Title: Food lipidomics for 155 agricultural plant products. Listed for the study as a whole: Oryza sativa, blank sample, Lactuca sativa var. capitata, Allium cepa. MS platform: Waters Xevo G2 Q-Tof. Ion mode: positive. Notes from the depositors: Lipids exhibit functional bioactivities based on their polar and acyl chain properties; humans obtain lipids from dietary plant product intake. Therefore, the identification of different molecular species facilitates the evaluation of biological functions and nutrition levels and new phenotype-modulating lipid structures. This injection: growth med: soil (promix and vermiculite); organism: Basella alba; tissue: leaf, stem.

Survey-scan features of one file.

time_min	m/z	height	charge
2.68	659.484	3.2e2	-
2.69	611.468	4.4e2	-
2.72	991.563	1.2e3	1
2.72	603.342	9.8e2	-
2.72	301.219	7.2e2	-
2.72	169.130	4.7e2	-
2.72	547.402	3.8e2	-
2.73	968.594	1.2e3	1
2.73	808.554	1.1e3	-
2.73	586.425	6.3e2	-
2.75	704.491	8.5e2	-
2.75	170.130	7.2e2	-
2.75	773.521	6.7e2	-
2.75	509.370	5.1e2	-
2.76	827.505	7.7e2	-
2.76	975.547	3.4e2	-
2.78	567.390	8.0e2	-
2.78	328.320	7.1e2	-
2.78	581.396	6.0e2	-
2.78	285.225	4.0e2	-
2.79	712.491	4.0e2	-
2.80	800.511	1.6e3	-
2.80	171.148	7.1e2	-
2.82	831.555	1.5e3	-
2.82	824.572	1.5e3	-
2.82	827.572	1.1e3	-
2.82	817.553	3.8e2	-
2.83	842.562	1.6e3	-
2.83	831.535	1.4e3	-
2.83	419.779	1.3e3	2
2.83	601.276	6.1e2	-
2.83	391.282	5.7e2	-
2.84	421.294	1.5e3	-
2.84	428.785	9.8e2	2
2.84	566.389	6.6e2	-
2.84	808.545	6.6e2	-
2.86	1071.559	1.1e3	3
2.86	821.534	5.7e2	-
2.86	339.274	5.3e2	-
2.86	315.270	4.4e2	-
2.86	156.137	4.2e2	-
2.87	228.196	1.6e3	-
2.87	175.148	6.5e2	-
2.87	158.153	5.6e2	-
2.87	780.545	5.2e2	1
2.87	1073.236	4.0e2	-
2.87	689.490	3.6e2	-
2.87	129.100	3.5e2	-
2.88	604.418	8.9e2	-
2.88	552.405	6.0e2	-
2.88	114.091	4.1e2	-
2.88	299.199	3.3e2	-
2.88	125.106	3.3e2	-
2.89	441.795	1.3e3	-
2.89	568.414	9.3e2	-
2.89	569.419	5.7e2	-
2.89	658.462	5.3e2	-
2.89	852.579	4.5e2	-
2.89	988.642	3.2e2	-
2.90	604.448	1.1e3	-
2.90	520.348	7.0e2	-
2.90	169.132	6.0e2	-
2.90	425.802	5.3e2	-
2.91	971.612	9.4e2	1
2.91	441.790	9.2e2	-
2.91	491.345	7.1e2	-
2.91	188.964	4.5e2	-
2.91	972.633	4.0e2	-
2.91	714.507	3.6e2	-
2.92	412.776	9.5e2	-
2.92	566.380	8.2e2	-
2.92	970.604	7.9e2	-
2.92	391.289	7.5e2	-
2.92	812.528	4.5e2	-
2.92	410.775	4.2e2	-
2.92	690.512	3.7e2	-
2.93	1068.237	8.8e2	-
2.93	1599.857	7.2e2	-
2.93	410.783	6.4e2	-
2.93	1072.923	5.3e2	-
2.93	279.159	4.4e2	-
2.93	835.553	3.2e2	-
2.95	777.515	1.5e3	1
2.95	823.534	1.4e3	-
2.95	311.310	9.1e2	-
2.95	147.930	8.7e2	-
2.95	363.274	3.4e2	-
2.98	755.509	1.7e3	-
2.98	818.561	1.6e3	-
2.98	790.544	1.4e3	-
2.98	756.515	1.4e3	-
2.98	866.578	9.7e2	-
2.98	379.252	8.6e2	-
2.98	341.286	7.2e2	-
2.98	799.560	5.8e2	-
2.98	821.556	5.5e2	-
2.98	795.524	5.4e2	-
3.00	812.498	1.3e3	-
3.00	794.535	1.2e3	-
3.00	628.476	9.3e2	-
3.00	847.565	8.9e2	-
3.00	802.571	5.7e2	-
3.00	779.525	4.8e2	-
3.00	416.785	4.5e2	-
3.00	878.592	4.1e2	-
3.03	170.126	6.8e2	-
3.03	149.933	5.8e2	-
3.03	780.508	3.5e2	-
3.04	429.794	1.5e3	-
3.04	565.403	5.8e2	-
3.04	425.794	4.5e2	-
3.06	848.595	1.3e3	-
3.06	569.438	6.1e2	-
3.08	688.503	5.1e2	-
3.08	549.409	3.7e2	-
3.11	414.283	1.4e3	-
3.11	800.548	8.1e2	-
3.11	351.267	7.9e2	-
3.11	183.148	5.4e2	-
3.11	1380.778	3.1e2	-
3.14	424.789	1.1e3	-
3.14	770.537	8.7e2	-
3.14	569.428	7.6e2	-
3.17	411.782	1.3e3	2
3.17	823.569	1.1e3	-
3.17	795.541	8.5e2	-
3.17	776.549	8.4e2	-
3.17	756.532	6.5e2	-
3.17	598.409	6.4e2	-
3.19	791.530	1.7e3	-
3.19	181.123	1.2e3	-
3.19	832.569	3.8e2	-
3.19	817.542	3.5e2	-
3.19	772.533	3.1e2	-
3.21	837.573	1.2e3	-
3.21	788.548	7.6e2	-
3.21	839.603	7.0e2	-
3.21	849.603	6.0e2	-
3.21	690.503	5.7e2	-
3.21	781.524	4.8e2	-
3.21	807.557	4.4e2	-
3.21	845.543	4.2e2	-
3.21	425.294	3.4e2	-
3.24	661.538	1.5e3	-
3.24	779.517	1.1e3	-
3.24	142.025	1.1e3	-
3.24	865.598	7.2e2	-
3.24	801.583	5.5e2	-
3.24	741.516	3.1e2	-
3.26	790.556	1.7e3	-
3.26	576.425	9.4e2	-
3.26	184.074	8.3e2	-
3.26	566.376	5.0e2	-
3.26	710.476	3.9e2	-
3.29	255.211	1.6e3	-
3.29	423.800	1.3e3	-
3.29	414.788	1.1e3	-
3.29	782.516	8.8e2	-
3.29	782.473	7.4e2	-
3.29	807.506	6.9e2	-
3.29	443.306	5.9e2	-
3.29	1431.897	5.4e2	-
3.29	834.574	4.2e2	-
3.31	777.551	1.7e3	1
3.31	786.585	7.1e2	-
3.31	1171.844	6.8e2	1
3.31	598.421	5.7e2	-
3.31	792.569	5.4e2	-
3.31	801.552	4.4e2	-
3.32	751.536	1.6e3	1
3.32	409.382	1.4e3	1
3.32	739.489	1.2e3	-
3.32	794.578	8.5e2	-
3.32	714.507	4.7e2	-
3.32	617.495	3.1e2	-
3.33	589.481	1.5e3	-
3.33	597.411	1.5e3	-
3.33	149.025	1.3e3	-
3.33	739.518	1.3e3	-
3.33	772.553	1.2e3	-
3.33	412.790	1.0e3	2
3.33	371.317	8.3e2	-
3.33	128.106	5.4e2	-
3.33	431.807	4.1e2	-
3.33	730.499	3.6e2	-
3.34	793.543	1.0e3	-
3.34	738.525	1.0e3	-
3.34	819.561	8.4e2	-
3.34	688.490	8.1e2	-
3.34	712.503	7.3e2	-
3.34	761.499	5.2e2	-
3.34	771.528	4.5e2	-
3.34	798.550	1.3e3	-
3.34	149.023	1.2e3	-
3.34	840.544	1.0e3	-
3.34	818.543	9.3e2	-
3.34	199.174	5.1e2	-
3.34	111.091	4.3e2	-
3.36	689.504	7.3e2	-
3.36	690.497	7.0e2	-
3.36	968.591	5.0e2	-
3.36	450.359	4.9e2	-
3.38	786.569	1.3e3	-
3.38	188.961	7.1e2	-
3.38	128.108	6.8e2	-
3.38	129.105	3.8e2	-
3.41	691.508	8.5e2	-
3.41	848.570	6.7e2	-
3.41	190.956	6.4e2	-
3.41	675.531	3.7e2	-
3.45	279.162	9.0e2	-
3.45	170.129	7.3e2	-
3.45	339.287	4.6e2	-
3.47	419.305	1.5e3	-
3.47	219.177	1.3e3	-
3.47	587.442	1.1e3	-
3.47	169.133	7.7e2	-
3.47	285.226	7.4e2	-
3.47	818.589	5.6e2	-
3.47	792.583	5.1e2	-
3.47	788.497	4.9e2	-
3.49	322.266	1.7e3	-
3.49	827.613	1.4e3	-
3.49	830.605	1.3e3	-
3.49	392.777	5.8e2	-
3.49	831.596	3.7e2	-
3.53	960.576	1.7e3	-
3.53	813.585	1.5e3	-
3.53	793.576	1.4e3	-
3.53	806.516	5.1e2	-
3.53	787.547	4.2e2	-
3.56	838.581	1.5e3	-
3.56	827.582	1.2e3	-
3.56	427.307	8.0e2	-
3.60	775.551	1.6e3	-
3.60	812.534	5.9e2	-
3.63	449.347	1.0e3	-
3.67	809.550	6.2e2	-
3.67	171.150	6.1e2	-
3.74	822.570	1.3e3	-
3.74	823.557	6.5e2	-
3.78	1554.995	4.6e2	-
3.81	1575.063	1.6e3	-
3.85	1488.029	7.7e2	-
3.89	1494.031	1.6e3	-
3.93	1511.047	9.1e2	-
3.93	1475.056	7.8e2	-
3.93	824.584	5.4e2	-
3.96	815.616	9.3e2	-
3.96	850.601	6.9e2	-
4.00	1508.083	1.7e3	-
4.00	1529.065	1.4e3	1
4.00	1520.061	1.1e3	-
4.03	782.941	1.4e3	-
4.03	1457.048	6.9e2	-
4.07	1430.035	4.6e2	-
4.10	903.564	1.1e3	1
4.14	965.603	6.5e2	-
4.14	188.961	4.9e2	-
4.21	1488.105	1.7e3	-
4.21	184.073	1.1e3	-
4.21	1509.109	1.1e3	-
4.21	1461.062	7.2e2	-
4.25	720.550	1.0e3	-
4.25	852.615	6.1e2	-
4.32	923.530	1.6e3	-
4.32	1487.097	1.1e3	-
4.32	784.319	1.1e3	-
4.32	923.500	9.8e2	-
4.36	552.423	1.6e3	-
4.36	826.608	1.0e3	-
4.36	413.800	6.2e2	-
4.39	1520.140	1.3e3	-
4.39	826.575	3.8e2	-
4.39	149.026	3.7e2	-
4.46	170.126	4.8e2	-
4.46	1554.172	4.6e2	-
4.46	995.631	4.2e2	-
4.50	761.430	1.4e3	-
4.50	760.302	8.9e2	-
4.53	570.446	1.4e3	-
4.57	786.902	1.0e3	-
4.57	781.541	6.7e2	-
4.57	787.976	4.0e2	-
4.57	785.470	3.8e2	-
4.61	615.496	1.6e3	-
4.61	818.629	1.6e3	-
4.61	787.413	1.5e3	-
4.61	809.589	1.3e3	-
4.64	967.546	9.2e2	-
4.64	787.811	5.2e2	-
4.68	1518.165	1.0e3	-
4.68	717.543	5.2e2	-
4.68	778.540	5.0e2	-
4.71	605.539	6.7e2	-
4.75	712.498	8.3e2	-
4.75	533.493	4.6e2	-
4.78	871.665	5.2e2	-
4.78	874.664	4.3e2	-
4.82	870.673	6.5e2	-
4.82	896.695	5.0e2	-
4.85	995.661	1.0e3	-
4.85	640.507	8.5e2	-
4.85	597.499	4.1e2	-
4.85	183.151	3.8e2	-
4.85	151.125	3.2e2	-
4.85	664.587	3.1e2	-
4.89	838.633	1.5e3	1
4.92	391.282	1.5e3	-
4.92	155.108	4.8e2	-
4.92	171.149	4.6e2	-
4.92	114.088	3.6e2	-
4.92	715.514	3.2e2	-
4.94	169.133	1.3e3	-
4.94	778.633	1.2e3	-
4.94	188.958	7.6e2	-
4.94	780.577	7.0e2	-
4.94	789.433	4.6e2	-
4.97	149.024	6.1e2	-
4.97	778.548	4.9e2	-
4.97	129.104	3.6e2	-
5.00	810.598	1.6e3	-
5.00	924.710	1.4e3	-
5.00	170.128	7.2e2	-
5.00	714.514	6.6e2	-
5.00	842.588	4.8e2	-
5.00	199.172	4.0e2	-
5.00	128.106	3.8e2	-
5.02	147.928	1.0e3	-
5.02	788.453	5.3e2	-
5.02	836.618	4.5e2	-
5.02	966.776	4.4e2	-
5.02	207.156	4.4e2	-
5.02	170.122	3.5e2	-
5.02	392.288	3.5e2	-
5.05	111.092	7.9e2	-
5.05	1017.731	7.8e2	-
5.05	622.541	7.5e2	-
5.05	792.592	4.3e2	-
5.07	611.470	1.5e3	-
5.07	688.488	1.2e3	-
5.07	595.504	7.6e2	-
5.11	625.555	1.4e3	-
5.11	798.603	1.2e3	-
5.11	926.529	9.6e2	-
5.11	331.286	9.4e2	-
5.11	508.471	6.6e2	-
5.14	577.511	1.5e3	-
5.14	817.653	1.4e3	-
5.14	844.608	1.3e3	-
5.14	598.444	8.0e2	-
5.14	155.117	5.2e2	-
5.14	872.693	4.0e2	-
5.14	142.120	3.1e2	-
5.18	114.092	4.1e2	-
5.21	781.547	5.2e2	-
5.27	895.881	1.3e3	-
5.27	615.252	1.0e3	-
5.27	895.932	8.1e2	-
5.27	555.446	5.1e2	-
5.27	894.242	5.1e2	-
5.29	896.826	5.9e2	-
5.29	892.154	5.3e2	-
5.33	844.623	9.0e2	-
5.33	799.607	5.7e2	-
5.33	982.528	4.8e2	-
5.33	638.551	4.1e2	-
5.33	614.445	3.3e2	-
5.36	630.542	1.2e3	-
5.36	780.545	9.3e2	-
5.36	597.445	6.2e2	-
5.36	460.368	5.4e2	-
5.38	685.202	1.1e3	-
5.38	858.625	7.6e2	-
5.38	555.452	6.9e2	-
5.38	114.092	6.2e2	-
5.38	716.524	4.2e2	-
5.40	682.594	1.5e3	-
5.40	756.550	1.4e3	1
5.40	171.152	4.2e2	-
5.44	668.614	1.7e3	-
5.44	952.736	1.1e3	-
5.44	170.130	8.0e2	-
5.44	128.106	7.4e2	-
5.44	614.500	5.4e2	-
5.44	896.681	4.6e2	-
5.44	158.153	3.3e2	-
5.47	748.615	6.9e2	-
5.47	791.622	4.1e2	-
5.47	846.616	3.8e2	-
5.54	111.091	6.9e2	-
5.54	188.958	6.8e2	-
5.54	904.571	4.2e2	-
5.54	694.603	3.7e2	-
5.54	671.465	3.6e2	-
5.54	791.645	3.5e2	-
5.57	952.594	1.7e3	-
5.57	337.273	1.0e3	-
5.57	915.529	9.5e2	-
5.57	712.483	5.6e2	-
